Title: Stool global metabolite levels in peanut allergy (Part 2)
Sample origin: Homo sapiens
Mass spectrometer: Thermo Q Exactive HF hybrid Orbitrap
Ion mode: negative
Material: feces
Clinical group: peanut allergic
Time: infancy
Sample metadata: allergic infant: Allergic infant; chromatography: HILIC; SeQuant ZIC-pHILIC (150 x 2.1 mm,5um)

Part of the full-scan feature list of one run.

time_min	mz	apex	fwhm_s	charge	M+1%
9.91	303.1201	9.3e4	21	-	-
9.91	253.0563	7.8e4	11	-	-
9.91	501.1995	7.7e4	16	-	-
9.91	491.1623	7.5e4	13	-	-
9.91	368.1559	7.0e4	11	-	-
9.91	361.0983	6.8e4	14	-	-
9.91	328.1332	6.0e4	19	-	-
9.91	260.0597	5.6e4	14	-	-
9.91	103.0391	5.5e4	29	-	-
9.91	201.0766	4.4e4	6	-	-
9.94	490.2040	1.1e5	19	-	-
9.94	387.1139	1.1e5	16	-	-
9.94	220.1188	7.5e4	14	-	-
9.94	227.0406	6.9e4	16	-	-
9.94	174.0766	6.7e4	13	-	-
9.94	244.5981	6.0e4	6	-	-
9.94	289.1043	4.5e4	8	-	-
9.94	114.9354	4.4e4	8	-	-
9.97	114.0552	2.9e5	26	-	-
9.97	470.2241	9.0e4	13	-	-
9.97	142.0502	8.3e4	34	-	-
9.97	164.5377	7.4e4	16	-	-
9.97	165.5443	7.3e4	11	-	-
9.97	351.2134	5.2e4	13	-	-
9.97	253.0927	5.0e4	13	-	-
9.97	136.0495	4.8e4	5	-	-
9.99	113.0235	1.9e5	41	-	-
9.99	85.0283	1.9e5	14	-	-
9.99	135.0445	1.8e5	6	-	-
9.99	327.1026	9.8e4	18	-	-
9.99	102.0550	7.4e4	16	-	-
9.99	169.0111	4.5e4	18	-	-
10.02	164.0383	1.8e5	11	-	-
10.02	176.5611	1.5e5	18	-	-
10.02	307.0669	6.4e4	28	-	-
10.02	171.0656	6.3e4	23	-	-
10.02	489.1461	6.1e4	18	-	-
10.05	354.1305	2.5e5	33	1	20
10.05	123.9012	9.8e4	11	-	-
10.05	188.0922	9.3e4	15	-	-
10.05	136.0502	8.5e4	10	-	-
10.05	264.0725	6.7e4	25	-	-
10.05	74.9926	4.8e4	65	-	-
10.07	371.1196	3.5e5	13	1	16
10.07	273.1092	3.0e5	13	1	12
10.07	179.0117	2.4e5	8	-	-
10.07	353.0896	2.1e5	10	1	11
10.07	157.1228	1.8e5	106	-	-
10.07	121.0287	1.4e5	38	-	-
10.07	400.1460	9.0e4	13	-	-
10.07	117.0186	6.5e4	18	-	-
10.07	123.5342	6.4e4	16	-	-
10.07	272.1145	6.3e4	11	-	-
10.07	391.1356	6.2e4	13	-	-
10.07	233.1544	5.3e4	19	-	-
10.10	179.0984	3.1e5	7	1	8
10.10	190.0716	2.7e5	25	-	-
10.10	347.0845	2.5e5	13	1	10
10.10	306.1193	1.5e5	22	-	-
10.10	101.0598	1.1e5	45	-	-
10.10	274.0568	9.5e4	13	-	-
10.10	403.1091	9.4e4	13	-	-
10.10	87.0442	7.8e4	24	-	-
10.10	352.0927	5.8e4	10	-	-
10.10	205.0351	5.7e4	18	-	-
10.10	254.0670	5.7e4	17	-	-
10.10	103.9981	5.4e4	10	-	-
10.10	350.1097	5.0e4	10	-	-
10.10	261.0729	5.0e4	33	-	-
10.10	271.0935	4.7e4	13	-	-
10.13	258.0731	3.0e5	13	1	9
10.13	95.9792	7.7e4	39	-	-
10.13	151.0395	6.3e4	11	-	-
10.13	142.0504	5.9e4	14	-	-
10.13	225.0612	5.0e4	11	-	-
10.13	397.0622	4.5e4	13	-	-
10.13	117.0547	4.4e4	7	-	-
10.16	179.0993	3.6e5	14	1	7
10.16	134.8940	1.6e5	11	-	-
10.16	189.0400	1.1e5	22	-	-
10.16	301.1402	8.2e4	16	-	-
10.16	154.9980	7.7e4	16	-	-
10.16	131.0342	6.6e4	33	-	-
10.16	242.0514	5.8e4	16	-	-
10.16	91.0386	5.5e4	17	-	-
10.16	355.0880	5.1e4	22	-	-
10.18	367.1052	3.3e5	11	1	11
10.18	128.0345	2.5e5	30	-	-
10.18	366.1089	6.4e4	14	-	-
10.18	91.0390	6.2e4	28	-	-
10.18	212.0563	5.9e4	14	-	-
10.18	115.0393	5.2e4	14	-	-
10.18	299.0633	4.7e4	10	-	-
10.20	215.0323	1.5e5	13	-	-
10.20	382.1354	1.2e5	14	1	9
10.20	503.1619	1.1e5	14	-	-
10.20	279.0722	1.0e5	25	-	-
10.20	171.0660	7.2e4	22	-	-
10.20	190.9723	7.1e4	6	-	-
10.20	505.1774	6.7e4	16	-	-
